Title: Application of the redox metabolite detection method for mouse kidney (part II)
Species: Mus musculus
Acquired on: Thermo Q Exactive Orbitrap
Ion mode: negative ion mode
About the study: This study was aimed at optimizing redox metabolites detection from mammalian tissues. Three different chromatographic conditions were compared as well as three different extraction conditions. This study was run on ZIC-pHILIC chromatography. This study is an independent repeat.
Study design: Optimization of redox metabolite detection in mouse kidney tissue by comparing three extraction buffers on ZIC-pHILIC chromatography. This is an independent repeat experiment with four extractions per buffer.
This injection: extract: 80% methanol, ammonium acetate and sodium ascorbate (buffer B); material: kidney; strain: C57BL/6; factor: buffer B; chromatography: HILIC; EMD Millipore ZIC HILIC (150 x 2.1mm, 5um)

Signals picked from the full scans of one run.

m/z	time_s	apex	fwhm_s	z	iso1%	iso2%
330.575	616	2.9e5	12	-	-	-
662.160	616	2.0e5	12	1	27	11
122.968	616	1.3e5	22	-	-	-
189.052	616	1.1e5	15	-	-	-
390.982	616	9.1e4	19	-	-	-
144.030	616	8.9e4	33	-	-	-
172.025	616	7.1e4	20	-	-	-
372.972	616	6.8e4	9	-	-	-
242.078	617	1.4e5	12	-	-	-
172.958	618	4.6e5	20	-	-	-
160.025	618	2.4e5	15	-	-	-
162.041	618	2.4e5	39	-	-	-
260.089	618	2.1e5	14	1	9	-
330.131	618	9.9e4	12	-	-	-
275.032	618	8.0e4	12	-	-	-
154.947	618	7.6e4	13	-	-	-
343.125	618	7.3e4	14	-	-	-
128.997	618	7.1e4	20	-	-	-
301.152	618	6.9e4	12	-	-	-
261.029	620	4.9e5	16	1	9	5
259.130	620	2.1e5	11	-	-	-
229.083	620	1.2e5	10	-	-	-
177.041	621	4.1e5	13	-	-	-
260.999	621	3.0e5	8	-	-	-
96.977	621	2.3e5	15	-	-	-
391.004	621	1.8e5	9	-	-	-
156.943	621	1.1e5	22	-	-	-
171.066	621	8.9e4	30	-	-	-
250.947	621	8.7e4	15	-	-	-
94.993	621	8.1e4	39	-	-	-
185.155	621	8.0e4	30	-	-	-
402.998	621	7.2e4	10	-	-	-
140.978	621	7.1e4	22	-	-	-
319.115	623	4.6e5	10	1	12	-
695.091	623	3.7e5	9	1	34	9
120.012	623	2.6e5	13	-	-	-
233.078	623	2.3e5	14	-	-	-
188.020	623	2.0e5	20	-	-	-
301.105	623	1.7e5	9	1	14	-
425.018	623	1.5e5	9	-	-	-
587.065	623	1.4e5	8	1	23	-
283.141	623	1.2e5	13	-	-	-
306.989	623	1.1e5	9	-	-	-
361.126	623	9.3e4	13	-	-	-
386.110	623	8.6e4	12	-	-	-
384.986	623	7.8e4	7	-	-	-
124.052	623	7.8e4	15	-	-	-
231.135	623	7.7e4	20	-	-	-
246.073	624	1.6e5	12	-	-	-
280.978	624	1.3e5	7	-	-	-
266.088	625	6.8e5	14	1	10	-
239.034	625	3.8e5	13	-	-	-
275.125	625	3.7e5	12	1	16	-
267.073	625	2.7e5	12	1	10	-
525.051	625	2.4e5	7	1	16	-
304.068	625	1.8e5	12	-	-	-
281.126	625	1.5e5	13	1	19	-
429.152	625	1.4e5	8	1	22	-
227.033	625	1.3e5	12	-	-	-
510.041	625	1.1e5	5	-	-	-
421.040	625	1.1e5	7	-	-	-
185.020	625	1.1e5	13	-	-	-
148.991	625	9.8e4	15	-	-	-
151.985	625	9.4e4	11	-	-	-
207.051	625	9.1e4	15	-	-	-
325.078	625	8.7e4	9	-	-	-
236.988	625	8.4e4	4	-	-	-
307.151	625	7.5e4	13	-	-	-
407.024	626	4.9e5	8	1	17	-
467.000	626	1.3e5	8	-	-	-
436.050	626	9.2e4	5	-	-	-
349.018	626	8.8e4	9	-	-	-
488.059	627	4.6e5	8	1	12	-
336.994	627	3.2e5	9	-	-	-
103.004	627	2.9e5	17	-	-	-
316.938	627	2.6e5	9	-	-	-
355.016	627	1.7e5	9	-	-	-
329.005	627	1.5e5	8	-	-	-
622.072	627	1.5e5	9	1	21	-
577.060	627	1.3e5	10	1	19	-
303.013	627	8.6e4	11	-	-	-
316.045	627	6.8e4	17	-	-	-
542.994	628	8.6e4	9	-	-	-
381.091	629	4.3e5	13	1	18	13
161.994	629	2.3e5	15	-	-	-
287.136	629	2.0e5	14	1	5	15
415.010	629	1.9e5	7	-	-	-
228.028	629	1.7e5	16	-	-	-
140.006	629	1.6e5	11	-	-	-
297.956	629	1.1e5	9	-	-	-
158.010	629	1.0e5	17	-	-	-
400.990	629	9.3e4	12	-	-	-
138.020	629	8.4e4	35	-	-	-
201.052	629	7.5e4	13	-	-	-
163.062	629	7.0e4	35	-	-	-
282.065	631	5.2e5	17	-	-	-
268.983	631	1.7e5	23	-	-	-
396.904	631	7.7e4	11	-	-	-
274.981	632	4.3e5	12	-	-	-
174.005	632	4.2e5	17	-	-	-
304.008	632	4.2e5	12	-	-	-
196.895	632	3.3e5	24	-	-	-
276.084	632	3.3e5	13	1	14	-
357.948	632	3.1e5	16	-	-	-
261.128	632	3.0e5	16	-	-	-
140.006	632	2.7e5	13	-	-	-
455.925	632	2.6e5	16	-	-	-
283.070	632	2.0e5	13	-	-	-
130.015	632	2.0e5	17	-	-	-
230.997	632	1.9e5	18	-	-	-
261.007	632	1.7e5	18	-	-	-
282.967	632	1.7e5	14	-	-	-
180.952	632	1.3e5	24	-	-	-
86.025	632	1.3e5	22	-	-	-
694.925	632	1.2e5	12	-	-	-
269.091	632	1.2e5	18	-	-	-
363.002	632	1.2e5	6	-	-	-
288.997	632	1.1e5	9	-	-	-
379.033	632	1.1e5	8	-	-	-
715.985	632	9.5e4	11	-	-	-
553.903	632	9.3e4	14	-	-	-
476.985	632	9.3e4	5	-	-	-
291.012	632	9.2e4	21	-	-	-
523.999	632	8.1e4	6	-	-	-
439.087	632	7.4e4	13	-	-	-
330.071	632	7.3e4	6	-	-	-
98.974	634	5.0e5	17	-	-	-
335.966	634	5.0e5	11	-	-	-
259.971	634	4.0e5	17	-	-	-
163.025	634	3.6e5	22	-	-	-
194.937	634	2.3e5	15	-	-	-
136.962	634	2.2e5	22	-	-	-
420.022	634	2.2e5	11	-	-	-
198.017	634	1.6e5	17	-	-	-
141.009	634	1.5e5	13	-	-	-
102.020	634	1.1e5	19	-	-	-
380.043	634	1.0e5	10	-	-	-
444.033	634	9.6e4	13	-	-	-
232.893	634	9.4e4	15	-	-	-
400.042	634	9.4e4	9	-	-	-
330.871	634	9.3e4	8	-	-	-
244.094	634	9.3e4	16	-	-	-
219.062	634	8.2e4	15	-	-	-
377.922	634	6.7e4	17	-	-	-
271.105	635	5.2e5	13	1	9	-
433.943	635	2.8e5	12	-	-	-
672.941	635	2.3e5	11	-	-	-
390.901	636	5.0e5	10	-	-	-
196.951	636	4.8e5	15	-	-	-
158.926	636	4.7e5	15	-	-	-
118.952	636	3.5e5	19	-	-	-
178.940	636	2.4e5	15	-	-	-
198.918	636	2.3e5	24	-	-	-
319.012	636	1.8e5	11	-	-	-
531.920	636	1.7e5	13	-	-	-
574.963	636	1.7e5	11	-	-	-
112.004	636	1.6e5	17	-	-	-
431.098	636	1.6e5	12	-	-	-
457.888	636	1.3e5	11	-	-	-
555.866	636	1.2e5	13	-	-	-
135.945	636	1.1e5	22	-	-	-
358.985	636	9.8e4	10	-	-	-
651.881	636	8.9e4	15	-	-	-
488.878	636	8.3e4	10	-	-	-
210.008	636	7.8e4	17	-	-	-
770.921	636	7.6e4	11	-	-	-
136.950	636	6.9e4	11	-	-	-
207.045	636	6.7e4	11	-	-	-
414.846	637	6.5e5	12	-	-	-
410.038	638	6.7e5	11	1	8	-
333.121	638	4.7e5	12	1	14	-
152.927	638	3.1e5	22	-	-	-
260.026	638	2.8e5	14	-	-	-
369.082	638	2.3e5	12	-	-	-
230.991	638	2.2e5	12	-	-	-
210.017	638	2.0e5	11	-	-	-
508.014	638	1.7e5	11	-	-	-
266.968	638	1.6e5	12	-	-	-
610.802	638	1.4e5	10	-	-	-
303.095	638	1.3e5	10	-	-	-
510.860	638	1.1e5	14	-	-	-
116.007	638	1.1e5	11	-	-	-
398.887	638	1.0e5	10	-	-	-
238.977	638	9.5e4	11	-	-	-
333.050	638	7.6e4	5	-	-	-
569.868	638	7.2e4	6	-	-	-
272.947	638	7.1e4	9	-	-	-
96.944	638	6.7e4	11	-	-	-
168.991	640	4.3e5	15	-	-	-
168.007	640	2.5e5	15	-	-	-
133.009	640	1.7e5	11	-	-	-
199.001	640	1.2e5	30	-	-	-
605.992	640	9.2e4	10	-	-	-
97.974	640	8.9e4	13	-	-	-
454.976	640	8.7e4	13	-	-	-
380.944	640	7.1e4	11	-	-	-
275.022	640	6.8e4	11	-	-	-
267.091	640	6.8e4	11	-	-	-
336.062	641	3.1e5	12	1	13	-
520.098	641	8.7e4	12	1	15	-
